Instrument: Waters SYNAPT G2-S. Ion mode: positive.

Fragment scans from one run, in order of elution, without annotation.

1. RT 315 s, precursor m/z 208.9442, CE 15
{"ions": [[132.905, 100], [167.917, 38], [173.934, 28], [109.066, 24], [149.907, 22], [150.918, 22], [115.054, 19], [164.072, 18], [187.005, 18], [174.869, 17], [194.907, 17], [118.064, 17], [105.075, 16], [187.020, 16], [153.071, 15], [208.945, 14], [140.040, 12], [169.908, 11]]}

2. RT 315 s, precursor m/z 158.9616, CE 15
{"ions": [[116.391, 100], [115.057, 90], [128.060, 63], [129.069, 53]]}

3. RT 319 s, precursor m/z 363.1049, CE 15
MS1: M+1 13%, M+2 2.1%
{"ions": [[201.856, 100], [131.086, 96], [133.062, 88], [172.990, 82], [184.996, 82], [159.117, 78], [293.206, 78], [349.067, 73], [218.983, 71], [273.864, 67], [280.821, 61], [325.096, 61], [129.070, 61], [118.063, 58], [189.215, 57], [120.082, 55], [188.081, 53], [160.122, 52]]}

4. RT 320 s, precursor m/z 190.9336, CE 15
{"ions": [[117.071, 100], [107.051, 93], [131.085, 76], [132.905, 66], [182.048, 66], [115.055, 49], [172.084, 45], [147.044, 43], [166.076, 41], [122.016, 39], [165.069, 35], [110.976, 33], [133.101, 33], [150.910, 31], [135.043, 27], [139.056, 27]]}

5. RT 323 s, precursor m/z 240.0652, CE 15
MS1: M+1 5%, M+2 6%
{"ions": [[154.075, 100], [117.002, 75], [115.057, 67], [140.059, 62], [152.987, 62], [185.136, 57], [111.029, 54], [151.077, 53], [129.074, 47], [156.892, 47], [161.134, 41], [179.017, 41], [158.155, 38], [145.967, 37], [128.059, 34], [115.053, 33], [197.069, 32], [140.921, 31]]}

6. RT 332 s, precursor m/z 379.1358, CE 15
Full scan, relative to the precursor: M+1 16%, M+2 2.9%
{"ions": [[141.019, 100], [254.028, 98], [179.073, 93], [154.053, 91], [159.119, 78], [215.999, 76], [289.856, 73], [166.080, 64], [224.116, 64], [268.754, 60], [239.062, 58], [178.156, 57], [173.096, 55], [334.817, 55], [177.026, 54], [173.059, 51], [199.068, 51], [204.017, 51]]}

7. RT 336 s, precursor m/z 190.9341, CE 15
{"ions": [[107.051, 100], [124.054, 95], [130.065, 80], [179.084, 76], [151.059, 73], [144.961, 68], [179.998, 66], [105.074, 61], [103.056, 51], [129.069, 51], [163.037, 46], [116.060, 41], [110.006, 39], [132.903, 34]]}

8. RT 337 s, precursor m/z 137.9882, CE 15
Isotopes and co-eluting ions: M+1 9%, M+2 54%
{"ions": [[115.053, 100], [126.088, 65]]}

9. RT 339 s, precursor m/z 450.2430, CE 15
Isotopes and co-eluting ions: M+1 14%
{"ions": [[450.243, 100], [276.162, 4], [199.088, 2], [277.180, 2], [277.175, 2], [277.141, 2], [259.167, 2], [275.003, 2], [321.728, 2], [413.267, 1], [203.075, 1], [331.173, 1], [424.715, 1], [375.653, 1], [181.102, 1], [199.002, 1], [275.168, 1], [279.109, 1]]}

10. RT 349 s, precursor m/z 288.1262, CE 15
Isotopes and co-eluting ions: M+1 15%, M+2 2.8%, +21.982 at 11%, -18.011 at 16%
{"ions": [[109.103, 100], [191.076, 67], [251.180, 66], [229.140, 60], [193.026, 58], [177.095, 51], [202.008, 48], [216.105, 47], [227.144, 47], [117.071, 46], [145.105, 44], [277.101, 44], [179.984, 43], [210.088, 41], [283.098, 41], [143.085, 40], [180.052, 39], [186.983, 38]]}

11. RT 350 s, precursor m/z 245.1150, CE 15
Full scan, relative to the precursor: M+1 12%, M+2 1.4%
{"ions": [[147.910, 100], [165.056, 100], [153.073, 96], [170.030, 82], [115.054, 69], [129.037, 67], [123.836, 55], [234.925, 55], [185.185, 54], [189.112, 51], [125.984, 50], [164.987, 50], [189.091, 48], [153.054, 47], [166.077, 47], [112.992, 46], [131.052, 45], [128.066, 43]]}

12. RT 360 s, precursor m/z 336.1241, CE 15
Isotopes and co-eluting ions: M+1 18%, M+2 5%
{"ions": [[209.131, 100], [167.036, 98], [275.112, 98], [317.082, 98], [122.072, 92], [175.145, 90], [183.118, 82], [291.216, 82], [291.087, 80], [109.982, 76], [102.028, 75], [196.121, 73], [229.098, 73], [275.100, 73], [133.982, 71], [173.050, 71], [113.977, 69], [297.049, 69]]}

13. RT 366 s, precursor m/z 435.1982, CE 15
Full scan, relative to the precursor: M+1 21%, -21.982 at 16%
{"ions": [[435.201, 100], [259.138, 92], [259.125, 74], [107.086, 62], [259.147, 59], [241.134, 49], [417.223, 48], [226.088, 42], [244.119, 42], [240.088, 42], [236.124, 40], [177.090, 38], [231.101, 38], [145.065, 36], [267.035, 35], [309.152, 35], [260.120, 34], [263.158, 34]]}

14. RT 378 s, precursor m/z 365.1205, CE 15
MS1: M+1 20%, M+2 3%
{"ions": [[105.070, 100], [117.070, 95], [147.082, 95], [131.086, 77], [143.087, 74], [121.066, 70], [135.081, 65], [142.079, 64], [145.102, 64], [119.086, 59], [157.102, 57], [165.092, 57], [133.102, 52], [149.134, 50], [311.196, 49], [153.072, 46], [159.117, 43], [169.100, 42]]}

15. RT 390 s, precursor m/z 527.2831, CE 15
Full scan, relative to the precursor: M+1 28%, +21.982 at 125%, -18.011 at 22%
{"ions": [[353.230, 100], [351.212, 14], [161.131, 13], [354.230, 11], [335.218, 8], [333.242, 6], [350.203, 5], [334.885, 5], [354.240, 5], [355.283, 5], [197.084, 5], [162.112, 5], [353.121, 4], [136.050, 4], [353.139, 4], [511.251, 4], [350.146, 3], [351.251, 3]]}

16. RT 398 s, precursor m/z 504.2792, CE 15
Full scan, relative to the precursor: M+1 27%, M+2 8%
{"ions": [[331.188, 100], [504.280, 71], [329.100, 41], [328.240, 36], [328.250, 33], [193.102, 32], [197.065, 32], [175.040, 25], [224.894, 23], [179.134, 23], [486.249, 23], [224.107, 22], [331.148, 22], [379.147, 22], [442.264, 22], [405.207, 21], [181.102, 21], [327.215, 21]]}

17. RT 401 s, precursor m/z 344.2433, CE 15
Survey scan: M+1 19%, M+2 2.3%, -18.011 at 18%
{"ions": [[193.158, 100], [219.139, 66], [344.248, 37], [136.089, 24], [159.115, 20], [105.069, 19], [215.075, 19], [135.081, 18], [220.142, 15], [144.104, 15], [123.084, 12], [209.104, 12], [194.158, 12], [283.116, 12], [221.143, 11], [194.164, 10], [133.089, 10], [193.100, 10]]}

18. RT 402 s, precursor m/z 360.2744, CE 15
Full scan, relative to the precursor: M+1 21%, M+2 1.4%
{"ions": [[227.180, 100], [285.241, 100], [237.075, 92], [178.077, 84], [201.082, 81], [107.088, 78], [194.003, 78], [197.098, 75], [244.057, 75], [132.102, 71], [182.058, 71], [111.028, 69], [119.090, 69], [261.040, 69], [131.974, 68], [147.117, 68], [129.081, 66], [221.095, 66]]}

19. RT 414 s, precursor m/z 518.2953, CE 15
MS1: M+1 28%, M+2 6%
{"ions": [[481.218, 100], [518.294, 30], [343.186, 29], [345.240, 15], [314.987, 8], [345.167, 8], [343.228, 5], [344.192, 5], [395.173, 5], [345.214, 5], [199.167, 4], [343.269, 4], [217.046, 4], [283.186, 4], [162.114, 4], [229.084, 4], [316.982, 3], [345.139, 3]]}

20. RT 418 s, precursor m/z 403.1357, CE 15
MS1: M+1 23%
{"ions": [[307.070, 100], [369.239, 100], [131.086, 97], [365.063, 96], [351.222, 75], [385.124, 72], [357.131, 69], [227.178, 68], [129.073, 66], [273.124, 66], [196.054, 65], [221.081, 62], [303.173, 58], [137.058, 56], [134.096, 54], [365.886, 54], [119.009, 53], [160.089, 53]]}

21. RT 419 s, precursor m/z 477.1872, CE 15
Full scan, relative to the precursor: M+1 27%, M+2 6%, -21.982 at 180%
{"ions": [[251.199, 100], [185.138, 73], [246.138, 71], [276.084, 67], [374.216, 64], [356.268, 60], [377.044, 60], [175.115, 59], [303.156, 59], [319.117, 59], [256.013, 56], [199.019, 55], [174.010, 53], [194.053, 53], [233.191, 52], [157.102, 51], [183.116, 51], [301.161, 51]]}

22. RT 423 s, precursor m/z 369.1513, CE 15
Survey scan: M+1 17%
{"ions": [[107.089, 100], [210.117, 93], [245.083, 84], [137.132, 79], [153.056, 69], [251.096, 68], [236.154, 54], [249.133, 51], [243.135, 49], [251.086, 49], [317.056, 49], [141.073, 47], [248.868, 47], [115.051, 46], [143.053, 46], [211.149, 46], [133.103, 44], [159.120, 43]]}

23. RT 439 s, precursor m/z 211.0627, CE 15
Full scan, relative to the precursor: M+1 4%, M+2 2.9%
{"ions": [[104.958, 100], [169.122, 82], [115.055, 56], [148.992, 56], [116.063, 44], [169.094, 42], [145.065, 42], [133.035, 36], [170.070, 35], [124.969, 32], [171.080, 32], [100.936, 29], [101.940, 29], [113.965, 27], [195.089, 24]]}

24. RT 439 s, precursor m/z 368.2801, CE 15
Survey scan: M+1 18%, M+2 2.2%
{"ions": [[245.156, 100], [135.978, 95], [162.139, 95], [247.802, 90], [161.131, 84], [182.100, 78], [106.073, 72], [248.114, 71], [119.087, 69], [161.136, 63], [210.111, 62], [204.010, 57], [196.108, 52], [212.919, 52], [263.121, 52], [282.952, 52], [145.103, 50], [157.094, 50]]}

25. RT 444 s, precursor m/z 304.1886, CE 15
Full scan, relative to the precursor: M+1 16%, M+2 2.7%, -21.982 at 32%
{"ions": [[257.232, 100], [159.117, 91], [156.894, 81], [131.088, 68], [176.036, 67], [141.016, 63], [153.069, 58], [141.073, 46], [160.103, 46], [142.080, 44], [161.097, 44], [110.952, 42], [130.075, 42], [189.025, 40], [289.216, 40], [297.218, 40], [106.067, 35], [196.029, 35]]}

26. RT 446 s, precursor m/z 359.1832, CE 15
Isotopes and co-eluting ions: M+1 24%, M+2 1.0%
{"ions": [[359.182, 100], [133.066, 86], [157.105, 82], [131.938, 73], [353.172, 58], [341.171, 54], [333.286, 53], [232.831, 43], [105.072, 43], [135.981, 40], [286.273, 40], [324.129, 40], [273.818, 36], [218.048, 35], [245.192, 35], [354.147, 35], [325.706, 34], [158.105, 33]]}

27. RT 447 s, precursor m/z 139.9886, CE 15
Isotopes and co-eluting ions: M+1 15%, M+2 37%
{"ions": [[127.055, 100], [133.485, 85]]}

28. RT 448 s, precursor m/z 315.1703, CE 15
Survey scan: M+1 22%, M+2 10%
{"ions": [[159.101, 100], [188.954, 100], [227.082, 89], [283.068, 84], [298.185, 76], [168.092, 73], [164.107, 71], [115.968, 69], [170.116, 69], [168.080, 67], [253.120, 67], [159.120, 62], [155.071, 56], [192.870, 49], [105.070, 47], [253.138, 47], [168.087, 46], [303.156, 44]]}

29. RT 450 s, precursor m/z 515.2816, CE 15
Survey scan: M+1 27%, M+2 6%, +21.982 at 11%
{"ions": [[339.250, 100], [515.281, 17], [340.257, 16], [340.250, 14], [343.224, 7], [255.137, 4], [359.187, 4], [341.180, 3], [223.282, 3], [482.738, 3], [308.890, 3], [353.225, 3], [341.993, 3], [476.123, 2], [478.285, 2], [196.036, 2], [315.851, 2], [477.262, 2]]}

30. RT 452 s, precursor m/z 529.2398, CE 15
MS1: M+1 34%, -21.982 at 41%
{"ions": [[529.235, 100], [215.145, 95], [157.101, 91], [133.068, 87], [353.248, 82], [357.193, 82], [145.062, 65], [451.301, 65], [491.816, 65], [257.719, 64], [147.011, 62], [456.756, 60], [460.178, 60], [444.154, 55], [242.080, 53], [266.126, 51], [269.042, 51], [365.147, 51]]}

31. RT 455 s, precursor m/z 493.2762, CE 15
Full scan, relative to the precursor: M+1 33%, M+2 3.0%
{"ions": [[493.277, 100], [475.266, 49], [476.269, 10], [417.267, 8], [319.258, 7], [162.112, 6], [475.244, 5], [355.158, 5], [477.276, 5], [435.272, 4], [123.083, 4], [320.263, 4], [152.012, 4], [394.436, 4], [323.886, 4], [185.048, 3], [391.173, 3], [384.292, 3]]}

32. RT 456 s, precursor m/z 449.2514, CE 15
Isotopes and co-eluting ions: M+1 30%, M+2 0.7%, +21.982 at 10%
{"ions": [[449.249, 100], [431.238, 71], [432.246, 34], [347.149, 19], [375.176, 13], [433.249, 7], [317.987, 6], [236.116, 6], [169.043, 6], [435.248, 4], [220.072, 4], [430.856, 4], [183.114, 4], [119.086, 4], [348.152, 4], [434.293, 4], [212.038, 4], [374.166, 4]]}

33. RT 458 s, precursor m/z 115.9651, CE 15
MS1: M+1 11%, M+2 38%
{"ions": [[112.959, 100]]}

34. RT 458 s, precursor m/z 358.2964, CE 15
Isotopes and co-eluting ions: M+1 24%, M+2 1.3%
{"ions": [[120.003, 100], [313.194, 79], [206.904, 57], [202.881, 49], [250.066, 47], [204.038, 44], [301.918, 43], [153.001, 41], [121.100, 41], [165.055, 38], [167.071, 37], [112.920, 36], [192.103, 32], [205.099, 32], [235.044, 32], [167.014, 31], [189.035, 31], [153.991, 29]]}

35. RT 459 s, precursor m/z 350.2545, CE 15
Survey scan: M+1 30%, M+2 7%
{"ions": [[115.056, 100], [115.093, 62], [223.104, 56], [307.191, 47], [311.130, 44], [117.087, 41], [210.087, 41], [109.068, 38], [307.182, 38], [234.039, 37], [117.074, 35], [143.085, 35], [140.853, 33], [186.092, 31], [305.282, 30], [198.150, 28], [256.132, 28], [211.150, 27]]}

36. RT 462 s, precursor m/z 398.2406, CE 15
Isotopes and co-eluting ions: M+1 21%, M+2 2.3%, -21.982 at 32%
{"ions": [[398.241, 100]]}

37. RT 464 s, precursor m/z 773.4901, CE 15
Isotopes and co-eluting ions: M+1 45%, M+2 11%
{"ions": [[539.280, 100], [239.972, 77], [512.030, 77], [655.656, 72], [665.449, 64], [394.900, 62], [433.826, 62], [362.790, 60], [460.092, 57], [573.970, 55], [601.341, 53], [310.990, 51], [216.838, 49], [615.926, 45], [617.093, 45], [619.929, 45], [703.601, 45], [186.885, 45]]}

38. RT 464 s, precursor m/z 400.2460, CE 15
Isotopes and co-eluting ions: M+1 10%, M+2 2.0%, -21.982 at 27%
{"ions": [[381.284, 100], [309.145, 98], [147.119, 90], [293.830, 84], [381.310, 76], [213.165, 73], [217.051, 69], [140.064, 67], [140.892, 65], [163.151, 57], [237.151, 55], [189.019, 53], [303.272, 51], [169.990, 49], [343.029, 49], [349.132, 49], [219.102, 47], [158.060, 47]]}

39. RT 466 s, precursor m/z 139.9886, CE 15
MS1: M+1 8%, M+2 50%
{"ions": [[131.602, 100]]}

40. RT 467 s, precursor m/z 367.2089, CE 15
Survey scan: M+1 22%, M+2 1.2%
{"ions": [[205.092, 100], [359.919, 62], [195.024, 58], [101.025, 45], [271.936, 44], [107.087, 35], [284.818, 35], [367.208, 35], [282.058, 32], [130.075, 31], [277.135, 29], [283.031, 29], [284.063, 29], [266.138, 28], [164.986, 27], [295.926, 27], [251.096, 24], [299.290, 23]]}

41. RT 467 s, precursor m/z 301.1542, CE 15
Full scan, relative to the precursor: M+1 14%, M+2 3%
{"ions": [[155.084, 100], [131.084, 85], [255.154, 60], [206.087, 58], [212.044, 56], [244.255, 52], [160.119, 48], [265.948, 48], [194.972, 48], [135.092, 40], [147.045, 40], [175.116, 40], [236.079, 40], [285.125, 40], [271.987, 39], [132.092, 31], [285.083, 31], [200.928, 29]]}

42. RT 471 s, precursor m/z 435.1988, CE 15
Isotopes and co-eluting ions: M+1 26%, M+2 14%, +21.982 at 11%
{"ions": [[122.059, 100], [259.800, 88], [111.024, 73], [172.080, 70], [270.888, 70], [239.084, 67], [260.170, 67], [357.800, 67], [160.977, 64], [247.031, 64], [258.963, 64], [270.822, 61], [147.046, 58], [175.080, 58], [250.047, 58], [181.016, 48], [337.138, 48], [196.899, 45]]}

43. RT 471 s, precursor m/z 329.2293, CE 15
{"ions": [[244.200, 100], [215.044, 90], [199.061, 86], [245.106, 86], [199.887, 83], [184.089, 76], [285.036, 74], [248.107, 60], [281.131, 52], [107.083, 45], [197.879, 45], [254.872, 40], [270.127, 38], [150.913, 36], [203.985, 36], [210.874, 36], [222.866, 36], [249.833, 36]]}

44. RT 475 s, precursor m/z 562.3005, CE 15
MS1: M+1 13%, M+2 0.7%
{"ions": [[562.302, 100], [293.129, 40], [199.091, 32], [126.053, 29], [434.702, 27], [180.144, 25], [331.171, 23], [259.232, 21], [411.202, 20], [435.030, 20], [450.753, 20], [496.374, 19], [505.245, 19], [506.324, 19], [278.323, 19], [302.852, 19], [372.306, 19], [203.050, 18]]}

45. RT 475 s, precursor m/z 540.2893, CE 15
{"ions": [[540.282, 100], [421.295, 54], [524.147, 45], [235.129, 43], [371.160, 38], [285.819, 36], [168.078, 34], [283.147, 32], [501.170, 32], [183.026, 31], [136.112, 30], [385.183, 30], [365.257, 28], [251.771, 26], [326.397, 26], [304.846, 25], [486.009, 25], [331.104, 25]]}

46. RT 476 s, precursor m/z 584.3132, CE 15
{"ions": [[485.784, 100], [507.292, 82], [422.814, 73], [547.291, 73], [393.211, 71], [541.825, 69], [386.049, 67], [234.093, 62], [452.701, 60], [433.516, 58], [507.065, 58], [167.118, 53], [375.977, 51], [404.802, 51], [456.256, 51], [558.545, 51], [156.044, 47], [398.800, 47]]}

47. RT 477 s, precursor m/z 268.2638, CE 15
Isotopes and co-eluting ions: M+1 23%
{"ions": [[157.100, 100], [241.090, 77], [116.855, 61], [166.823, 58], [237.020, 57], [118.083, 56], [100.936, 52], [191.055, 51], [121.014, 48], [187.125, 46], [192.055, 42], [233.203, 39], [265.231, 39], [100.022, 39], [158.128, 38], [119.092, 37], [133.962, 37], [226.118, 35]]}

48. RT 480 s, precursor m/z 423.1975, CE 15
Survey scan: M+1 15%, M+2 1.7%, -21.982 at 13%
{"ions": [[344.003, 100], [192.934, 59], [284.062, 56], [365.190, 54], [153.099, 52], [212.845, 50], [405.481, 50], [193.088, 46], [306.127, 46], [151.115, 44], [194.024, 44], [155.071, 43], [266.790, 39], [158.098, 37], [190.029, 37], [247.130, 35], [385.183, 35], [275.105, 33]]}

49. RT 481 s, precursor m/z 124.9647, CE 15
{"ions": [[125.093, 100]]}

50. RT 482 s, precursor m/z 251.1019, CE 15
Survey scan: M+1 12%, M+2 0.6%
{"ions": [[104.068, 100], [223.763, 59], [187.181, 57], [225.163, 54], [242.071, 52], [231.250, 51], [164.094, 49], [251.103, 47], [119.083, 44], [246.261, 43], [106.890, 40], [207.084, 40], [127.054, 39], [105.126, 38], [124.143, 38], [229.235, 38], [128.115, 37], [155.204, 36]]}

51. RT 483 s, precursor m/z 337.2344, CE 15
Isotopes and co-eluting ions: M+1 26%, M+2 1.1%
{"ions": [[258.966, 100], [197.084, 97], [199.104, 90], [283.097, 90], [322.222, 90], [205.183, 79], [109.021, 76], [291.124, 69], [134.106, 68], [147.102, 66], [201.074, 66], [208.835, 66], [294.140, 66], [200.860, 62], [152.140, 61], [172.992, 59], [109.081, 55], [127.036, 55]]}

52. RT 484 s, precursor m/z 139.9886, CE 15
{"ions": [[128.062, 100]]}

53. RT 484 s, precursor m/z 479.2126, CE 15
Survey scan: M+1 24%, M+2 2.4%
{"ions": [[161.056, 100], [420.185, 94], [424.081, 81], [305.087, 78], [149.093, 69], [224.100, 64], [473.790, 58], [454.706, 56], [233.087, 53], [320.231, 53], [341.031, 50], [230.951, 47], [227.141, 44], [229.046, 42], [301.146, 42], [456.994, 42], [179.831, 39], [182.007, 39]]}

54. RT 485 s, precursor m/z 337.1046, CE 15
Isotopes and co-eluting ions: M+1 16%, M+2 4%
{"ions": [[337.105, 100], [296.295, 73], [329.283, 72], [295.937, 66], [187.199, 65], [263.107, 62], [134.111, 59], [257.820, 53], [270.892, 52], [314.074, 52], [291.727, 47], [208.093, 46], [129.956, 45], [188.990, 44], [246.947, 44], [322.310, 42], [280.223, 40], [307.777, 40]]}

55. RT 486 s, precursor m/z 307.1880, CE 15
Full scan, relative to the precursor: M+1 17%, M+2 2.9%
{"ions": [[173.060, 100], [259.314, 74], [139.970, 62], [207.984, 55], [307.185, 55], [136.115, 55], [163.135, 52], [175.126, 52], [268.929, 52], [152.072, 50], [202.194, 50], [177.133, 43], [291.119, 43], [239.140, 40], [169.150, 40], [133.066, 38], [299.865, 38], [109.969, 36]]}

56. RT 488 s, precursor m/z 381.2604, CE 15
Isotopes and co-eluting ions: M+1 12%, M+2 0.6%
{"ions": [[202.158, 100], [304.267, 91], [321.171, 83], [193.121, 70], [147.069, 50], [188.115, 46], [147.029, 41], [162.013, 41], [229.199, 41], [254.190, 41], [366.800, 35], [247.065, 33], [275.823, 30]]}

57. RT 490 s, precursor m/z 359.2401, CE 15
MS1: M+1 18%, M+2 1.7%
{"ions": [[359.240, 100], [183.107, 1], [140.183, 1], [226.755, 1], [345.064, 1], [255.004, 1], [249.128, 1], [348.908, 1], [222.904, 1], [244.086, 1], [314.870, 1], [350.070, 1], [167.852, 1], [240.131, 1], [295.828, 1], [253.119, 1], [269.015, 1], [282.842, 1]]}

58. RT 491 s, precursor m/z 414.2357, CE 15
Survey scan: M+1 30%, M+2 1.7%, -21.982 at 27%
{"ions": [[414.235, 100], [396.226, 22], [307.235, 9], [257.079, 7], [132.988, 7], [397.226, 7], [208.885, 5], [371.655, 5], [174.104, 4], [329.176, 4], [329.166, 4], [124.968, 4], [352.749, 4], [363.302, 4], [387.112, 4], [141.073, 3], [176.145, 3], [327.137, 3]]}

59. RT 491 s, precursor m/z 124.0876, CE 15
{"ions": [[104.700, 100], [105.539, 57]]}

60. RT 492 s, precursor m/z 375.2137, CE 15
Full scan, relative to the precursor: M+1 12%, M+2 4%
{"ions": [[256.232, 100], [295.140, 80], [238.045, 77], [218.082, 73], [277.852, 67], [279.326, 65], [240.269, 55], [295.198, 50], [366.832, 50], [213.108, 50], [185.044, 48], [164.930, 40], [238.892, 40], [135.115, 38], [184.887, 38], [230.152, 35]]}

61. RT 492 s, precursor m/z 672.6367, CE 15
{"ions": [[650.041, 100], [651.352, 85], [594.395, 84], [667.022, 84], [307.189, 71], [624.548, 62], [147.104, 56], [449.980, 55], [462.257, 55], [174.941, 51], [576.819, 47], [517.525, 45], [310.894, 44], [460.170, 44], [557.967, 44], [653.831, 44], [371.071, 42], [627.655, 40]]}

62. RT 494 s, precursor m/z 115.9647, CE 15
{"ions": [[111.980, 100], [104.126, 55], [110.062, 45], [100.089, 41], [105.985, 39], [103.094, 37], [110.116, 37], [101.996, 29], [108.975, 29]]}

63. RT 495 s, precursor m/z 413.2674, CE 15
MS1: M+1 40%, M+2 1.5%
{"ions": [[395.005, 100], [413.269, 93], [199.149, 68], [382.160, 64], [133.098, 62], [371.138, 57], [190.096, 56], [171.004, 49], [118.086, 45], [373.168, 45], [313.295, 42], [345.246, 42], [296.267, 38], [301.144, 36], [305.079, 36], [267.868, 34], [369.317, 34], [399.204, 32]]}

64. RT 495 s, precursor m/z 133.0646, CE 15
{"ions": [[126.963, 100], [103.541, 62], [103.053, 58]]}

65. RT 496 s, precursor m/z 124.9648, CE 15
{"ions": [[120.983, 100]]}

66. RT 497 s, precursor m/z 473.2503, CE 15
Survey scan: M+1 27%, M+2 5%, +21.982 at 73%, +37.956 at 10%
{"ions": [[473.249, 100], [139.120, 26], [371.830, 25], [388.791, 23], [383.053, 22], [273.189, 22], [378.320, 22], [167.062, 21], [112.862, 21], [108.912, 21], [267.245, 20], [257.963, 19], [297.210, 19], [134.950, 18], [292.097, 18], [392.323, 18], [413.957, 18], [199.023, 18]]}

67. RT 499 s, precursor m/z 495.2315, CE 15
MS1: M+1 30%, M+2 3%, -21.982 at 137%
{"ions": [[495.226, 100], [183.042, 85], [318.880, 80], [321.241, 80], [215.019, 77], [397.099, 74], [135.963, 63], [187.151, 60], [142.972, 59], [134.976, 54], [313.160, 51], [327.102, 49], [367.997, 49], [399.702, 46], [262.106, 43], [274.026, 43], [203.057, 40]]}

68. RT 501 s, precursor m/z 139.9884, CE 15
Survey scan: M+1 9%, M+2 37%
{"ions": [[102.954, 100], [101.959, 83], [109.373, 65]]}

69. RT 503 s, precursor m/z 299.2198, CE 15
{"ions": [[166.211, 100], [226.080, 87], [117.072, 82], [155.063, 71], [184.885, 71], [160.886, 63], [287.851, 63], [189.885, 55], [299.222, 55], [197.114, 55], [140.987, 53], [163.150, 53], [115.964, 50], [242.063, 50], [245.086, 47], [255.157, 45], [170.064, 42], [223.119, 39]]}

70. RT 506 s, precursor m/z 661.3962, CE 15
{"ions": [[661.394, 100], [336.238, 6], [639.044, 5], [560.303, 5], [468.989, 4], [598.322, 4], [343.018, 4], [464.853, 4], [518.581, 4], [620.659, 3], [621.286, 3], [641.089, 3], [200.866, 3], [347.165, 3], [525.129, 3], [642.356, 3], [309.109, 3], [502.425, 3]]}

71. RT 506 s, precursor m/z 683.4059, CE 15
{"ions": [[683.406, 100], [664.379, 25], [507.216, 22], [323.045, 14], [586.820, 14], [287.830, 12], [578.401, 12], [617.376, 11], [122.104, 11], [630.510, 11], [415.232, 10], [664.718, 10], [534.362, 10], [247.202, 10], [596.668, 10], [571.831, 9], [320.763, 9], [304.876, 8]]}

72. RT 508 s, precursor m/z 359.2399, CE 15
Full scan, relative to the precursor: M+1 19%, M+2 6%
{"ions": [[359.243, 100], [119.088, 49], [119.083, 22], [117.072, 20], [240.266, 20], [244.883, 9], [286.835, 7], [330.860, 7], [225.263, 5], [242.278, 5], [191.033, 4], [107.997, 4], [257.849, 4], [189.086, 4], [174.993, 4], [181.080, 3], [275.892, 3]]}

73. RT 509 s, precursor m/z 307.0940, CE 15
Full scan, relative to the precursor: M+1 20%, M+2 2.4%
{"ions": [[207.074, 100], [133.102, 91], [209.871, 89], [213.057, 77], [120.080, 76], [240.855, 66], [153.053, 63], [127.084, 54], [237.018, 54], [248.202, 49], [253.134, 49], [266.288, 46], [201.161, 43], [268.911, 43]]}

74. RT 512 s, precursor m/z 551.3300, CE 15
{"ions": [[551.330, 100], [116.949, 26], [544.974, 23], [144.052, 22], [277.213, 19], [493.762, 18], [141.051, 18], [463.144, 17], [166.919, 17], [529.528, 16], [118.089, 15], [122.952, 15], [215.110, 15], [205.106, 13], [411.913, 13], [385.171, 12], [522.340, 12], [531.984, 12]]}
